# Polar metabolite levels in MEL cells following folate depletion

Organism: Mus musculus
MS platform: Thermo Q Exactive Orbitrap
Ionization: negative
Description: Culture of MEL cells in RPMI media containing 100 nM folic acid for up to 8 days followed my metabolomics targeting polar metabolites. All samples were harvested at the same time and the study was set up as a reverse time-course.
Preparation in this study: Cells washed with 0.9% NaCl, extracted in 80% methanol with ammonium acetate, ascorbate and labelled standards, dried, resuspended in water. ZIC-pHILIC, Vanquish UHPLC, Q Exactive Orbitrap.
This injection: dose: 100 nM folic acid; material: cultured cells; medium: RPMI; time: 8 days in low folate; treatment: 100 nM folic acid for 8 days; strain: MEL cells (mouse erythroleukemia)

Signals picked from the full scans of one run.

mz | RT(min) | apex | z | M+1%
100.986 | 9.18 | 8.3e5 | - | -
294.030 | 9.22 | 1.5e6 | - | -
130.015 | 9.22 | 9.5e5 | - | -
325.127 | 9.22 | 6.4e5 | - | -
662.106 | 9.26 | 9.4e6 | 1 | 23
540.055 | 9.26 | 3.4e6 | 1 | 17
112.988 | 9.26 | 1.7e6 | - | -
307.035 | 9.26 | 1.3e6 | - | -
167.044 | 9.26 | 1.3e6 | - | -
165.020 | 9.26 | 8.8e5 | - | -
145.062 | 9.30 | 6.8e7 | 1 | 5
375.039 | 9.30 | 3.3e6 | 1 | 15
368.057 | 9.30 | 2.3e6 | 1 | 29
365.037 | 9.30 | 2.0e6 | - | -
393.050 | 9.30 | 1.1e6 | - | -
130.023 | 9.30 | 8.7e5 | 1 | 16
337.090 | 9.30 | 6.8e5 | - | -
278.999 | 9.30 | 6.8e5 | - | -
470.062 | 9.30 | 6.4e5 | - | -
201.022 | 9.30 | 6.1e5 | - | -
838.142 | 9.34 | 4.4e6 | 1 | 37
127.052 | 9.34 | 2.2e6 | - | -
85.030 | 9.34 | 2.1e6 | - | -
197.007 | 9.34 | 9.3e5 | - | -
175.025 | 9.37 | 3.6e9 | - | -
174.018 | 9.37 | 1.4e7 | - | -
360.047 | 9.37 | 3.5e6 | - | -
350.050 | 9.37 | 1.9e6 | - | -
175.017 | 9.41 | 3.7e7 | - | -
175.014 | 9.41 | 1.2e7 | - | -
87.009 | 9.41 | 1.1e7 | - | -
174.946 | 9.41 | 9.3e6 | - | -
175.088 | 9.41 | 7.0e6 | - | -
175.011 | 9.41 | 6.1e6 | - | -
112.988 | 9.41 | 2.6e6 | - | -
86.001 | 9.41 | 1.8e6 | - | -
389.014 | 9.41 | 1.7e6 | - | -
102.020 | 9.41 | 1.4e6 | - | -
124.008 | 9.41 | 1.1e6 | - | -
83.014 | 9.41 | 1.0e6 | - | -
173.956 | 9.45 | 3.8e6 | - | -
176.104 | 9.45 | 3.7e6 | - | -
175.007 | 9.45 | 3.2e6 | - | -
175.052 | 9.45 | 2.9e6 | - | -
99.009 | 9.45 | 2.2e6 | - | -
175.056 | 9.49 | 3.3e6 | - | -
175.060 | 9.49 | 2.1e6 | - | -
175.067 | 9.49 | 1.6e6 | - | -
373.040 | 9.53 | 1.4e7 | 1 | 16
174.949 | 9.53 | 1.2e7 | - | -
174.963 | 9.53 | 1.0e7 | - | -
131.047 | 9.53 | 8.0e6 | - | -
175.025 | 9.56 | 5.9e9 | 1 | 7
351.058 | 9.56 | 4.2e8 | 1 | 13
115.004 | 9.56 | 7.5e7 | - | -
175.103 | 9.60 | 1.2e7 | - | -
113.025 | 9.60 | 5.3e6 | - | -
135.030 | 9.60 | 3.2e6 | - | -
175.003 | 9.60 | 2.4e6 | - | -
175.075 | 9.60 | 2.4e6 | - | -
174.974 | 9.60 | 1.6e6 | - | -
175.087 | 9.64 | 1.0e7 | - | -
116.007 | 9.64 | 3.4e6 | - | -
350.050 | 9.64 | 1.9e6 | - | -
175.037 | 9.68 | 1.4e7 | - | -
482.110 | 9.68 | 7.3e6 | - | -
613.165 | 9.68 | 4.7e6 | - | -
504.092 | 9.68 | 2.0e6 | - | -
176.105 | 9.68 | 1.2e6 | - | -
306.077 | 9.71 | 1.9e8 | 1 | 11
175.034 | 9.71 | 2.5e7 | - | -
127.004 | 9.71 | 5.3e6 | - | -
105.020 | 9.71 | 2.0e6 | - | -
152.535 | 9.75 | 1.2e7 | - | -
128.036 | 9.75 | 1.1e7 | - | -
309.081 | 9.75 | 2.9e6 | - | -
534.124 | 9.79 | 1.1e7 | 1 | 18
104.035 | 9.79 | 7.7e6 | - | -
390.082 | 9.79 | 7.4e6 | 1 | 10
665.178 | 9.79 | 2.4e6 | - | -
255.234 | 9.79 | 8.6e5 | - | -
328.060 | 9.79 | 6.3e5 | - | -
214.049 | 9.83 | 8.7e6 | 1 | 5
74.025 | 9.83 | 1.8e6 | - | -
244.060 | 9.86 | 1.1e7 | 1 | 10
96.970 | 9.86 | 7.3e6 | - | -
182.059 | 9.86 | 5.8e6 | - | -
146.052 | 9.86 | 3.7e6 | - | -
358.092 | 9.86 | 3.5e6 | - | -
146.040 | 9.86 | 2.9e6 | - | -
505.145 | 9.86 | 2.9e6 | 1 | 18
146.051 | 9.86 | 2.7e6 | - | -
152.060 | 9.86 | 2.0e6 | - | -
146.054 | 9.86 | 1.3e6 | - | -
322.079 | 9.86 | 1.2e6 | - | -
145.987 | 9.86 | 1.1e6 | - | -
146.104 | 9.86 | 8.1e5 | - | -
361.049 | 9.86 | 8.0e5 | - | -
122.986 | 9.86 | 7.8e5 | - | -
717.194 | 9.86 | 7.3e5 | - | -
